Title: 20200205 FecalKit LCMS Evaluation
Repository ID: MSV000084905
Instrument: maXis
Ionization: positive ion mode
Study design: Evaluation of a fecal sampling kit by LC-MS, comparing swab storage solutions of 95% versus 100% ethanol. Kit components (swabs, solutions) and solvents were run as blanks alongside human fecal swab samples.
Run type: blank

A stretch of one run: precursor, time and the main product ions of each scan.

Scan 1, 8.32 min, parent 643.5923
118.9720 11
120.9872 93
121.9867 14
124.9866 8
136.9831 64
137.9855 10
152.9813 21
154.9932 8
163.8940 7
165.1021 7
170.9994 7
177.0894 8
178.9799 12
258.8096 6
281.1211 8
290.0440 8
302.1164 7
325.1446 8
329.1628 7
348.8731 6
373.2878 14
375.2934 9
389.2779 7
391.3000 19
392.3084 6
393.2110 7
431.2719 6
475.9857 7
481.0749 7
532.4445 7
537.5363 7
571.5190 6
626.5982 9
629.4796 7
641.3065 11
643.5864 100

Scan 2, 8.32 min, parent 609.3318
81.0380 6
95.0577 5
109.0759 5
119.0592 5
124.9909 5
129.0312 6
144.9614 6
181.0673 7
192.0889 6
195.0788 11
209.0680 6
223.0432 6
245.0443 5
251.1486 5
275.8694 6
295.1034 6
297.1234 5
309.1153 6
315.0994 6
323.1838 5
339.0567 5
341.1553 6
411.3159 5
413.2003 6
415.2113 7
428.9794 6
436.8940 5
437.2781 5
443.2346 7
472.9700 5
481.2787 6
487.4803 6
600.2733 5
607.3929 7
607.4342 6
609.3398 100

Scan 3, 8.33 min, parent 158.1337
90.9444 18
96.9116 9
99.0532 8
102.0637 14
128.9269 8
139.0871 5
141.1867 4
158.1327 100

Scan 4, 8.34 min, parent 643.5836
120.9873 52
122.9843 4
136.9871 10
137.9841 15
138.9771 8
152.9813 9
153.0688 4
155.0004 6
162.0118 5
170.9942 10
173.0549 4
173.1096 6
182.0533 4
184.8699 8
187.0027 5
201.9623 5
279.0730 5
283.1011 7
337.2017 4
365.1916 8
391.3024 24
392.2970 6
399.1501 4
408.3021 5
421.2827 4
434.1996 5
456.3733 4
489.2508 5
606.2740 4
607.7552 5
609.2499 4
615.9415 5
621.3093 4
626.5882 4
641.3943 6
643.5858 100

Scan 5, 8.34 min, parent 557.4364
124.0214 10
128.9269 11
137.0348 12
177.0670 11
180.9545 10
190.0242 9
193.0621 10
195.0833 14
209.0573 12
221.0995 11
229.9953 8
255.0150 8
258.0824 10
274.9288 8
279.0287 8
284.9043 13
288.9326 9
289.0919 10
299.1273 9
309.1758 10
311.2865 9
349.2149 14
355.0642 8
363.2422 8
392.8045 9
409.2090 11
430.3341 9
479.0311 9
499.2706 8
513.3780 8
531.9043 8
554.5576 8
554.6163 10
555.2643 24
555.5143 10
557.4282 100

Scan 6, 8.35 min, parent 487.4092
90.9475 8
115.0485 11
134.0470 12
137.0340 10
166.8933 9
188.0855 10
198.8348 8
209.8540 7
217.0547 8
217.1371 8
221.0985 9
243.9758 8
245.7825 7
255.2215 7
284.0494 7
300.0959 8
310.9515 13
311.1696 6
320.9577 8
322.9963 6
329.1552 7
343.1392 7
343.2036 8
375.2975 8
386.1956 6
399.0010 7
429.2905 7
449.3527 9
461.9685 6
466.9678 8
469.3477 8
484.3591 7
485.2033 12
485.3038 14
485.3623 7
487.4075 100

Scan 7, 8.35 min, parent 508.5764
83.0562 2
84.9971 2
139.0898 2
143.0649 2
156.0356 2
162.8823 2
184.8697 3
216.9036 3
221.1025 2
222.1137 2
223.1255 2
256.2807 2
257.2867 2
263.2220 2
264.8926 2
271.0027 3
272.1010 2
277.1076 3
283.0047 2
283.0959 2
285.3309 2
303.1379 2
305.0874 2
309.1243 2
321.2224 2
330.9191 2
339.1223 2
362.9575 2
367.1673 2
376.2141 2
421.2839 2
443.7878 2
448.8928 2
479.1925 3
505.3169 2
508.5793 100

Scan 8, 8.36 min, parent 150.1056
108.8812 5
122.0736 16
123.0697 7
135.0776 11
150.1040 100

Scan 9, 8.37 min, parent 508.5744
80.9170 2
81.0395 3
95.0554 2
124.9976 2
137.0308 3
169.0977 2
173.1301 3
179.0870 3
194.0675 2
197.0945 2
207.1813 2
211.0810 2
211.2315 3
224.0800 3
236.0081 2
254.2653 2
263.1138 3
279.1570 2
283.1230 3
284.3214 2
293.1622 4
297.1745 2
307.0651 2
335.1676 3
349.1524 2
370.9650 2
389.3258 2
396.3625 2
445.3457 2
449.3523 3
465.3173 2
469.3586 3
472.1689 2
492.4678 4
505.4151 3
508.5777 100

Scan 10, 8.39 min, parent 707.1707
109.0379 7
116.0517 7
123.0155 11
134.9656 7
153.0316 7
160.9297 6
209.0181 9
210.0599 7
225.0297 10
239.1145 7
251.1443 7
254.9690 7
265.0129 6
266.1267 7
272.1003 10
275.2564 6
288.9943 8
289.1252 9
303.1207 7
341.0149 12
347.2379 7
391.2404 7
393.2209 7
425.2920 7
438.4174 10
445.1160 9
496.9715 7
538.9899 7
547.4457 7
573.3933 8
645.5599 8
650.5311 7
691.6110 12
703.5604 7
705.4983 13
707.1724 100

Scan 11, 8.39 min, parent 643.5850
85.0723 6
99.0527 8
109.0404 7
115.0485 6
120.9871 100
121.9878 19
122.9900 7
136.9831 20
137.9850 16
146.9827 7
151.1256 6
152.0916 8
154.9969 12
163.0348 6
164.0951 7
169.0631 8
213.9917 6
249.1082 10
263.0789 10
285.1267 8
299.1326 6
301.0754 7
354.0237 7
365.1892 6
371.2077 6
381.1876 7
390.2945 6
391.2991 23
392.3101 9
394.8800 6
407.0670 6
544.4275 8
641.2439 7
641.3934 9
641.4674 7
643.5872 94

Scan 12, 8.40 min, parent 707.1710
123.0157 7
165.0472 3
184.0495 3
222.9423 3
262.1328 3
265.1265 3
267.9880 3
268.9793 4
279.2641 3
285.9977 3
299.0592 3
338.0146 3
339.1357 3
343.0106 3
349.1448 3
356.0568 6
358.0602 4
361.0155 3
361.1789 4
371.0973 3
374.0994 3
381.1389 3
394.7296 3
397.2986 4
407.2991 3
441.2181 3
445.0722 3
448.1086 3
492.2769 4
525.2253 3
690.5953 4
704.2343 3
704.5391 3
705.4592 5
705.5505 4
707.1729 100
